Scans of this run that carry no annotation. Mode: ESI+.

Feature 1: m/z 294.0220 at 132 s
94.0636/9%;100.0770/10%;123.0449/12%;131.0499/13%;136.0812/10%;139.0390/100%;140.0425/11%;146.9982/11%;149.0624/21%;154.9957/10%;166.0907/13%;183.0743/14%;199.9436/11%;202.9752/11%;203.9733/10%;205.0316/10%;216.1421/16%;220.9966/22%;221.1152/12%;238.0420/13%;245.0292/9%;266.0301/13%;269.0332/9%;271.0274/10%;275.0913/40%;279.1665/10%;292.1282/13%;294.0210/10%

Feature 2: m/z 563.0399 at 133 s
168.0382/4%;171.8976/5%;187.0808/4%;219.9974/5%;238.9977/4%;259.1310/5%;266.0201/5%;270.2589/5%;271.0425/7%;272.0221/6%;274.1764/5%;282.1479/4%;289.0102/4%;293.0158/100%;294.0182/11%;295.0159/15%;296.0584/4%;297.1059/5%;313.1536/7%;336.1372/5%;346.9444/8%;386.4632/5%;427.2200/5%;446.0122/5%;473.0267/7%;500.0538/5%;512.8611/5%;560.2572/5%

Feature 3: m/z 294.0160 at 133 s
89.0587/10%;115.0372/10%;124.0482/9%;127.0409/8%;131.0433/12%;132.0997/13%;139.0377/100%;147.9524/8%;149.0493/12%;153.0541/12%;166.0836/18%;172.0215/16%;177.1367/9%;197.0589/8%;199.0575/12%;205.0937/14%;217.1340/14%;230.1553/11%;248.0285/8%;275.0950/28%;276.0998/30%;294.0129/36%

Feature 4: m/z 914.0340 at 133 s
293.0153/100%;293.2100/6%;294.0192/12%;295.0281/21%;296.0129/7%;338.8987/8%;363.0136/10%;417.4854/7%;443.8828/6%;477.9844/7%;482.8574/8%;489.9227/8%;505.4037/8%;508.4225/10%;581.6942/9%;585.1296/8%;594.3567/9%;622.0452/7%;622.3524/8%;638.0577/8%;644.0078/14%;714.9772/9%;732.2299/8%;744.9845/7%;816.9430/6%;857.2387/10%;880.5190/7%;895.7705/7%

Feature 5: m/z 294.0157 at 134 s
121.1001/12%;122.0619/13%;123.0472/34%;139.0381/100%;140.0482/12%;144.9588/14%;149.0611/24%;150.0915/11%;196.0504/12%;203.0916/15%;217.9641/13%;233.1122/13%;235.0470/14%;241.1240/16%;249.0258/16%;261.9153/17%;269.9865/14%;275.0818/27%;277.0721/13%;283.1183/16%;289.6985/19%;292.1599/13%

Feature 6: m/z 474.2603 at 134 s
123.0408/28%;136.0774/7%;142.1173/8%;185.1687/7%;195.9663/8%;222.0455/10%;222.0831/9%;222.1135/61%;223.1180/14%;236.9984/7%;271.0325/28%;273.0422/8%;287.1401/9%;293.0116/11%;295.1858/10%;298.1349/12%;329.0277/12%;342.0270/9%;363.0123/14%;374.0677/7%;389.0020/10%;401.2553/13%;415.7379/14%;445.0602/7%;453.1825/8%;456.1903/9%;464.6561/9%;474.2565/100%

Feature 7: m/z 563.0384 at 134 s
121.0620/5%;136.9308/6%;187.0768/6%;223.1173/5%;234.1352/5%;246.1861/7%;265.9995/5%;271.0296/23%;288.0460/5%;292.9327/10%;292.9827/12%;293.0152/100%;293.1842/6%;294.0106/11%;295.0083/16%;299.0125/7%;313.1104/5%;355.7275/6%;363.0063/6%;389.0371/5%;402.4407/5%;406.6557/5%;429.1677/5%;431.6963/5%;437.6927/7%;487.1191/6%;512.3765/7%;550.1296/5%

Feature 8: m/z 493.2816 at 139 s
129.1346/8%;137.0519/8%;146.1709/8%;147.0448/17%;155.1164/24%;169.1389/7%;184.1181/7%;198.1636/7%;199.0432/12%;219.2012/8%;229.2080/8%;251.0728/25%;267.0383/8%;286.1047/9%;291.0671/12%;305.6693/9%;327.1556/9%;376.2152/7%;378.1952/7%;416.0364/8%;418.4267/7%;422.2092/9%;447.2110/7%;465.0006/9%;476.2607/7%;485.6832/7%;491.2367/12%;493.2842/100%

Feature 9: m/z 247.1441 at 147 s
84.0813/23%;98.0986/32%;107.0395/20%;110.0946/22%;112.1070/34%;119.0489/46%;120.0577/32%;129.1395/100%;131.0488/34%;145.0275/38%;146.0359/56%;147.0432/39%;155.1189/68%;161.0191/19%;168.0570/21%;179.0904/20%;184.1140/18%;191.0847/26%;204.1021/40%;209.0468/25%;209.0998/36%;209.9598/20%;210.1041/22%;220.0970/33%;223.0751/18%;229.2013/76%;233.0521/21%;239.0970/34%

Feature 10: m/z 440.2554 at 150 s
142.9461/14%;147.0468/54%;152.0198/9%;156.0392/9%;164.1055/10%;168.0031/14%;179.0123/10%;181.9516/13%;185.1524/10%;206.1242/28%;220.0579/11%;229.1553/10%;238.1062/8%;257.0835/13%;277.1856/16%;294.2163/32%;308.9894/8%;313.0312/11%;339.0544/9%;340.9333/8%;362.9829/9%;377.0264/9%;381.0157/8%;397.2928/9%;401.9652/20%;403.2034/11%;414.4317/9%;440.2509/100%

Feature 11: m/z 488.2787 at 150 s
119.0506/24%;120.0565/13%;145.0238/8%;155.1149/28%;212.1754/5%;214.1924/7%;218.1455/5%;219.0849/5%;221.1288/6%;222.1194/13%;229.1990/26%;236.1238/7%;247.0809/6%;251.0663/28%;253.0858/8%;258.1827/7%;265.0848/100%;291.0788/6%;306.2199/7%;312.0296/6%;322.1358/8%;347.1405/7%;348.1587/11%;370.6783/7%;387.1937/6%;450.2415/18%;464.2562/14%;476.2494/11%

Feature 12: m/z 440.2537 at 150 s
102.9003/7%;119.0501/11%;145.0259/4%;147.0419/19%;148.0449/5%;149.0566/4%;161.0676/5%;197.0474/4%;205.1349/5%;206.1187/33%;212.1249/4%;216.0834/4%;220.0868/6%;223.1092/5%;235.0412/4%;277.1928/13%;278.2036/7%;294.2181/55%;295.2171/4%;333.0463/4%;339.2363/6%;352.0054/4%;358.0993/4%;373.0457/4%;423.2523/6%;437.2386/4%;437.8665/4%;440.2574/100%

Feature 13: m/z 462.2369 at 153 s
84.0781/14%;85.0313/18%;159.1003/21%;170.0711/15%;178.0209/19%;183.9953/14%;190.9663/16%;197.0092/14%;201.0033/14%;223.1478/16%;231.9918/14%;235.9265/12%;247.9367/12%;249.1239/15%;258.0371/12%;265.0312/14%;283.0543/14%;298.0033/13%;320.9130/17%;346.0316/12%;376.9967/19%;380.2180/15%;397.0263/17%;404.0289/13%;418.0166/12%;450.2136/16%;460.1892/14%;462.2397/100%

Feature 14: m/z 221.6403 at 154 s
101.0756/7%;107.0480/100%;108.0486/7%;119.0479/9%;121.0649/10%;147.0414/17%;152.9508/5%;178.0093/5%;186.0912/5%;193.0643/5%;198.0270/5%;203.1423/7%;206.0451/9%;206.1152/40%;216.9754/4%;219.0095/4%;220.1380/5%

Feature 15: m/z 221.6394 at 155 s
100.0747/3%;107.0487/100%;108.0511/7%;112.1099/3%;119.0476/7%;121.0638/11%;125.0177/4%;130.1200/3%;135.0426/4%;150.0634/4%;171.0305/3%;174.1373/4%;188.0757/4%;193.0477/5%;206.1187/25%;207.1214/4%;208.1309/3%;213.2066/3%;216.9317/4%;216.9753/5%

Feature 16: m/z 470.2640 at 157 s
119.0482/9%;131.0028/8%;133.0515/7%;136.0747/8%;137.0580/11%;147.0409/17%;149.0630/11%;177.0579/27%;180.7947/9%;197.1281/7%;204.1175/9%;206.1192/34%;213.1259/12%;236.1302/21%;275.1844/8%;284.1172/7%;294.2178/22%;297.9038/7%;309.1699/8%;310.1711/15%;324.2288/22%;357.3181/8%;366.1497/8%;384.4070/9%;421.1162/8%;424.8568/12%;467.1222/7%;470.2689/100%

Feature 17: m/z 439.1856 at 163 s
119.0482/11%;127.0348/7%;147.0437/100%;148.0475/9%;177.0570/8%;201.0550/19%;203.1143/10%;204.1011/37%;220.0538/6%;220.1313/11%;226.0508/9%;256.0592/34%;257.0665/13%;263.0714/13%;275.1796/18%;276.1778/8%;280.0737/8%;291.0620/13%;292.2005/40%;293.2086/28%;294.2132/7%;296.0821/8%;299.1143/8%;323.0939/20%;394.1524/9%;423.1591/13%;423.2241/16%;439.1819/59%

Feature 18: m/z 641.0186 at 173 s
117.9988/37%;184.9705/29%;187.0611/31%;215.1466/41%;227.9574/28%;261.1210/35%;272.0712/23%;280.1258/28%;313.1654/36%;314.9990/24%;317.8817/24%;375.3928/34%;442.0237/26%;445.3558/24%;486.4591/27%;489.9409/32%;515.1039/23%;525.0013/32%;540.5449/28%;558.4449/22%;562.0103/45%;568.0379/27%;579.8864/23%;602.0155/46%;622.0499/44%;638.0389/37%;639.3074/40%;641.0125/100%

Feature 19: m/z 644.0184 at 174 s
168.0697/2%;209.0185/3%;226.1081/2%;251.1490/3%;291.9647/2%;302.9612/2%;309.1205/2%;327.9638/2%;338.9178/2%;348.3579/2%;352.0581/2%;359.1408/2%;363.0927/2%;372.9605/2%;380.9709/2%;394.9474/2%;467.4976/2%;482.8169/2%;487.0965/2%;491.7216/2%;493.9271/2%;503.1642/2%;503.9781/2%;555.2290/2%;558.0426/2%;599.1365/2%;641.0040/11%;644.0115/100%

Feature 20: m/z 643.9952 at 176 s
95.0828/30%;105.0324/25%;161.1116/23%;200.1437/25%;208.9303/31%;265.9232/31%;267.0905/25%;309.0826/23%;334.9304/27%;345.0145/24%;345.1534/23%;417.0918/35%;436.4076/24%;447.0285/25%;455.3961/26%;496.9918/26%;501.2790/24%;506.0363/24%;516.9173/26%;522.0178/28%;526.4453/26%;533.6725/28%;547.1207/30%;602.0270/100%;603.0182/43%;604.4620/24%;611.7820/43%;640.9971/88%

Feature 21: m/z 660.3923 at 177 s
129.0970/9%;183.1123/8%;183.9518/9%;201.2558/11%;214.1148/12%;220.8390/9%;298.1783/11%;320.0609/8%;327.2015/17%;329.1990/8%;337.1136/10%;337.2037/9%;396.9607/9%;427.2680/7%;430.0944/9%;430.2423/9%;461.0373/10%;467.2611/13%;501.3088/13%;507.3995/11%;529.2913/16%;541.0732/10%;581.4733/8%;611.6726/8%;612.0585/13%;622.0330/8%;642.4169/8%;660.3960/100%

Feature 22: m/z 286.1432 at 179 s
89.0569/6%;97.0674/7%;107.0031/6%;107.0506/6%;108.0509/4%;116.0495/5%;121.0657/100%;126.0934/5%;138.0890/35%;142.0232/4%;157.0997/4%;165.1259/4%;175.0696/6%;177.0545/7%;199.0735/4%;203.0661/4%;217.0002/4%;246.9420/5%;249.1054/5%;249.9331/6%;255.1913/7%;271.0889/6%;278.9432/3%;286.1463/62%

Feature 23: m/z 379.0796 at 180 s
119.0077/6%;160.0766/6%;166.0833/6%;166.9852/5%;189.1291/8%;253.0922/16%;260.0707/7%;266.0101/7%;268.1032/10%;269.0785/7%;269.1071/15%;269.9954/5%;270.0902/11%;288.0187/6%;297.1028/14%;298.1042/6%;311.9688/5%;329.1616/5%;333.9143/9%;337.2179/12%;339.1148/9%;343.1648/9%;345.0681/9%;349.2330/5%;350.0657/5%;352.0672/7%;355.0732/5%;379.0746/100%

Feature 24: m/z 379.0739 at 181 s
97.0993/3%;97.9923/4%;132.0928/4%;159.0168/3%;174.0282/4%;189.0735/3%;242.0961/5%;252.0283/4%;252.0770/4%;253.0876/3%;257.0763/3%;269.0833/4%;269.1031/5%;279.0930/3%;281.0847/6%;287.1562/4%;297.1115/13%;297.9906/6%;298.1085/4%;299.1232/3%;300.6797/4%;330.1211/3%;335.0937/4%;353.1458/4%;359.9753/3%;360.1908/4%;362.0428/4%;379.0736/100%

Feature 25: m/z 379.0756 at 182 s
159.0809/3%;159.1186/3%;183.1501/3%;212.1277/3%;220.1526/4%;227.0903/4%;242.1030/3%;243.0903/3%;269.1081/4%;270.0878/6%;282.0916/6%;294.9837/4%;297.1027/12%;298.1064/7%;299.1162/3%;302.2629/3%;313.1005/6%;324.0746/3%;337.9785/4%;341.1718/4%;344.1235/4%;347.9996/4%;349.9970/3%;352.0679/6%;354.0026/5%;354.6630/4%;376.6685/4%;379.0757/100%

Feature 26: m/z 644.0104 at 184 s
144.9545/7%;183.0321/6%;229.1547/8%;264.1015/8%;292.9837/6%;298.0541/7%;310.1062/8%;324.0711/6%;328.1037/9%;342.2728/6%;384.1376/7%;398.9793/6%;416.1119/12%;435.9640/7%;468.5201/6%;469.2603/7%;479.1632/6%;479.5615/9%;530.1722/8%;537.0309/6%;562.0130/7%;572.9870/6%;596.8851/6%;622.0160/14%;641.0032/17%;641.1105/6%;642.0061/11%;644.0118/100%

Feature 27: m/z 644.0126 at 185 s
161.0458/5%;192.0991/4%;223.1058/4%;229.1342/4%;232.9224/4%;238.1118/6%;247.0834/4%;294.0469/4%;329.1269/4%;381.9997/4%;387.1443/5%;409.1273/4%;445.3915/4%;451.0873/5%;454.5085/5%;455.5099/5%;472.8642/5%;537.4034/5%;547.4288/4%;560.8947/5%;562.7835/4%;565.9540/4%;566.1005/6%;602.0289/4%;622.1951/4%;623.4189/5%;641.0145/13%;644.0126/100%

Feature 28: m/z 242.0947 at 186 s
84.9569/6%;103.0698/4%;120.0763/5%;122.0411/8%;137.0586/7%;139.0743/4%;155.0541/4%;160.9884/10%;174.0158/4%;174.0406/5%;179.0011/16%;185.0651/4%;187.0762/3%;192.0723/5%;197.0126/19%;198.9982/4%;212.1751/5%;214.0767/5%;215.0220/13%;216.0116/5%;218.9588/4%;223.0809/4%;228.0276/4%;229.0915/6%;236.1311/4%;237.1388/3%;238.0137/4%;242.0945/100%

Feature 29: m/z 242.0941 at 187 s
95.0839/3%;111.0844/4%;134.0745/4%;137.0605/14%;138.0482/5%;139.0680/3%;151.0506/3%;160.9915/8%;161.0638/4%;167.0598/4%;174.0659/4%;175.0524/4%;179.0011/16%;179.1010/4%;185.0678/3%;193.0162/3%;197.0088/9%;205.1474/4%;205.9908/3%;212.0783/3%;214.0773/3%;215.0227/10%;221.0137/3%;221.0857/4%;222.0809/10%;229.0861/7%;237.0311/3%;242.0947/100%

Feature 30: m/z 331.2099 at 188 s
86.0977/4%;111.0426/3%;143.0836/3%;149.0578/17%;150.0661/3%;151.1073/3%;157.0005/4%;166.0854/4%;169.1217/4%;182.9981/3%;213.0303/3%;215.0667/3%;221.1522/3%;226.0477/3%;237.0597/4%;242.0927/3%;243.1514/4%;247.9272/3%;261.0453/4%;262.0328/3%;266.1461/3%;271.1551/5%;280.1343/4%;287.0744/3%;295.9581/3%;312.3101/3%;329.1893/5%;331.2109/100%

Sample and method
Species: Homo sapiens
Instrument: impact
This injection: clinical group: healthy; time: day 18; material: feces; method: C18 reverse phase, ESI positive, Maxis Impact HD; extract: ethanol-water (9:1)
Project: Malawi Legume Study
Keywords: Stool, metabolomics
